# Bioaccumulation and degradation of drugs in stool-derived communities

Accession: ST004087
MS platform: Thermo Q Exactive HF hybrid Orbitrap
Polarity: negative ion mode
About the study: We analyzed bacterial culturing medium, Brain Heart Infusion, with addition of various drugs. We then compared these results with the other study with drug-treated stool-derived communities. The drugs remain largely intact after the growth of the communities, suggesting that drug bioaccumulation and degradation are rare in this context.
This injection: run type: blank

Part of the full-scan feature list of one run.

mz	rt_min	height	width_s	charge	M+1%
296.871	3.01	2.8e4	3	-	-
314.927	3.01	2.3e4	5	-	-
182.900	3.01	2.1e4	2	-	-
474.834	3.02	3.2e4	4	-	-
104.953	3.02	2.9e4	6	-	-
292.945	3.02	2.8e4	7	-	-
214.910	3.02	2.5e4	4	-	-
332.961	3.03	2.8e4	4	-	-
197.909	3.03	2.6e4	7	-	-
113.006	3.03	1.9e5	8	-	-
332.869	3.03	6.7e4	5	-	-
178.903	3.03	2.2e4	10	-	-
367.907	3.03	2.5e4	4	-	-
112.964	3.04	1.5e5	1	-	-
213.879	3.04	1.2e5	7	-	-
212.911	3.04	7.9e4	7	-	-
400.857	3.04	2.6e4	4	-	-
161.913	3.04	4.9e4	5	-	-
189.931	3.04	8.5e4	7	-	-
163.897	3.04	5.4e4	7	-	-
215.876	3.04	4.7e4	7	-	-
310.979	3.04	3.9e4	4	-	-
310.887	3.04	3.1e4	17	-	-
248.910	3.04	2.5e4	3	-	-
156.975	3.04	2.5e4	3	-	-
157.931	3.04	2.3e4	4	-	-
257.919	3.04	2.1e4	5	-	-
275.997	3.04	2.1e4	2	-	-
96.959	3.05	1.6e5	3	-	-
140.985	3.05	7.0e4	16	-	-
256.846	3.05	2.6e4	2	-	-
238.870	3.05	2.5e4	11	-	-
147.011	3.06	2.5e4	5	-	-
112.936	3.06	1.1e5	2	-	-
145.941	3.06	4.7e4	7	-	-
294.953	3.06	3.2e4	10	-	-
156.030	3.06	2.4e4	6	-	-
248.922	3.07	5.6e4	6	-	-
130.983	3.07	3.7e4	12	-	-
241.913	3.07	3.3e4	4	-	-
300.920	3.07	3.2e4	5	-	-
112.989	3.07	6.0e4	13	-	-
254.917	3.07	3.9e4	3	-	-
255.822	3.07	3.5e4	4	-	-
191.070	3.07	2.7e4	3	-	-
273.942	3.07	2.6e4	2	-	-
238.901	3.07	2.6e4	1	-	-
130.936	3.07	2.2e4	10	-	-
164.033	3.07	2.2e4	10	-	-
153.000	3.07	2.1e4	3	-	-
216.909	3.08	2.5e5	2	-	-
164.947	3.08	1.4e5	2	-	-
264.872	3.08	1.3e5	3	-	-
194.928	3.08	1.3e5	2	-	-
216.919	3.08	1.2e5	2	-	-
98.955	3.08	1.1e5	2	-	-
186.929	3.08	9.7e4	2	-	-
179.882	3.08	8.4e4	2	-	-
111.008	3.08	7.5e4	6	-	-
332.860	3.08	5.3e4	3	-	-
236.878	3.08	5.2e4	2	-	-
198.885	3.08	4.0e4	2	-	-
194.936	3.08	3.9e4	2	-	-
310.969	3.08	3.7e4	2	-	-
237.888	3.08	3.6e4	2	-	-
164.934	3.08	3.5e4	2	-	-
154.895	3.08	3.2e4	2	-	-
257.819	3.08	3.1e4	2	-	-
97.959	3.08	2.6e4	2	-	-
227.140	3.08	2.5e4	9	-	-
200.880	3.08	2.2e4	2	-	-
267.010	3.08	2.2e4	4	-	-
154.918	3.08	2.2e4	3	-	-
127.039	3.08	2.1e4	23	-	-
181.937	3.08	8.4e4	2	-	-
152.894	3.08	5.0e4	2	-	-
316.844	3.08	4.1e4	2	-	-
128.061	3.08	4.0e4	19	-	-
294.862	3.08	3.3e4	2	-	-
232.922	3.08	2.7e4	2	-	-
248.856	3.08	2.5e4	2	-	-
231.995	3.08	2.4e4	11	-	-
173.081	3.08	2.1e4	9	-	-
317.830	3.09	2.7e4	5	-	-
266.873	3.09	2.5e4	2	-	-
186.856	3.09	2.5e4	2	-	-
194.889	3.09	2.1e4	2	-	-
342.815	3.09	3.0e4	2	-	-
114.989	3.10	2.9e4	2	-	-
191.928	3.10	2.7e4	2	-	-
210.950	3.10	3.2e4	9	-	-
132.867	3.11	1.5e5	21	-	-
226.966	3.11	1.0e5	9	-	-
130.115	3.11	3.0e4	7	-	-
294.831	3.11	4.1e4	7	-	-
124.003	3.11	2.1e4	7	-	-
231.871	3.11	2.1e4	15	-	-
160.976	3.12	7.4e4	10	-	-
338.859	3.12	6.3e4	7	-	-
335.891	3.12	6.1e4	12	-	-
354.891	3.12	4.1e4	5	-	-
175.968	3.12	2.7e4	11	-	-
186.865	3.12	2.1e4	12	-	-
121.029	3.12	2.2e5	5	-	-
285.909	3.12	9.5e4	16	-	-
197.889	3.12	9.5e4	19	-	-
239.903	3.12	9.1e4	13	-	-
304.908	3.12	8.6e4	6	-	-
114.989	3.12	3.3e4	1	-	-
618.672	3.12	3.2e4	5	-	-
144.943	3.12	9.3e4	15	-	-
408.824	3.12	8.4e4	10	-	-
349.867	3.12	4.3e4	6	-	-
482.789	3.12	3.5e4	6	-	-
191.928	3.12	3.5e4	13	-	-
310.875	3.12	2.3e4	4	-	-
486.766	3.12	2.3e4	6	-	-
417.854	3.12	2.2e4	7	-	-
130.113	3.13	3.4e4	31	-	-
216.877	3.13	2.7e4	10	-	-
124.954	3.13	2.3e4	21	-	-
326.903	3.13	2.0e5	15	-	-
180.899	3.13	1.8e5	18	-	-
188.933	3.13	1.7e5	18	-	-
340.836	3.13	7.9e4	9	1	23
308.864	3.13	6.6e4	7	-	-
87.924	3.13	5.2e4	11	-	-
238.858	3.13	3.3e4	9	-	-
278.910	3.13	2.5e4	6	-	-
307.856	3.13	2.3e4	18	-	-
474.835	3.13	2.3e4	7	-	-
102.948	3.14	2.5e5	21	-	-
386.841	3.14	1.6e5	9	-	-
404.846	3.14	6.7e4	10	-	-
159.978	3.14	6.3e4	9	-	-
342.916	3.14	2.2e4	17	-	-
189.858	3.14	9.0e4	24	-	-
147.938	3.14	4.0e4	9	-	-
199.886	3.14	3.4e4	9	-	-
138.906	3.14	3.0e4	3	-	-
410.812	3.14	2.8e4	6	-	-
153.899	3.14	2.6e4	16	-	-
92.919	3.14	2.5e4	6	-	-
306.908	3.14	2.1e4	8	-	-
348.859	3.15	5.9e4	9	-	-
114.989	3.15	3.9e4	2	-	-
334.863	3.15	3.9e4	10	-	-
212.881	3.15	3.3e4	18	-	-
327.906	3.15	2.1e4	3	-	-
384.845	3.15	2.4e4	6	-	-
387.843	3.15	2.4e4	6	-	-
61.979	3.15	2.2e4	12	-	-
207.931	3.16	9.3e4	18	-	-
136.862	3.16	4.1e4	10	-	-
339.838	3.16	3.9e4	5	-	-
198.966	3.16	2.4e4	2	-	-
235.926	3.16	2.0e5	32	-	-
191.932	3.16	6.8e4	11	-	-
182.896	3.16	6.1e4	12	-	-
472.834	3.16	6.0e4	9	-	-
224.908	3.16	5.7e4	11	-	-
342.825	3.16	4.6e4	7	-	-
147.941	3.16	3.3e4	12	-	-
326.830	3.16	2.2e4	5	-	-
292.896	3.16	2.1e4	6	-	-
136.909	3.16	8.1e4	16	-	-
111.008	3.16	5.5e4	4	-	-
126.880	3.16	4.2e4	14	-	-
256.921	3.16	3.2e4	10	-	-
146.971	3.16	2.7e4	6	-	-
358.844	3.16	2.1e4	5	-	-
170.870	3.17	6.9e4	19	-	-
146.932	3.17	2.4e4	9	-	-
400.856	3.17	2.2e4	2	-	-
159.886	3.18	2.6e4	11	-	-
123.901	3.18	2.1e4	6	-	-
192.933	3.18	2.6e4	37	-	-
339.009	3.19	2.1e4	3	-	-
275.880	3.20	4.3e4	21	-	-
227.140	3.20	2.2e4	6	-	-
103.919	3.20	3.3e4	36	-	-
227.894	3.20	2.2e4	13	-	-
164.034	3.20	2.3e4	7	-	-
172.867	3.21	4.9e4	17	-	-
111.008	3.21	4.8e4	2	-	-
288.937	3.21	4.1e4	10	-	-
187.861	3.22	1.3e5	43	-	-
134.864	3.22	9.2e4	18	-	-
229.874	3.22	4.7e4	16	-	-
210.884	3.22	4.4e4	16	-	-
128.877	3.22	3.2e4	6	-	-
394.839	3.22	3.0e4	14	-	-
202.929	3.23	6.0e4	29	-	-
116.905	3.23	2.5e4	11	-	-
250.145	3.24	2.3e4	11	-	-
175.959	3.24	8.0e4	13	-	-
225.897	3.24	5.3e4	24	-	-
322.887	3.25	5.1e4	8	-	-
450.844	3.25	4.1e4	4	-	-
337.877	3.25	3.8e4	8	-	-
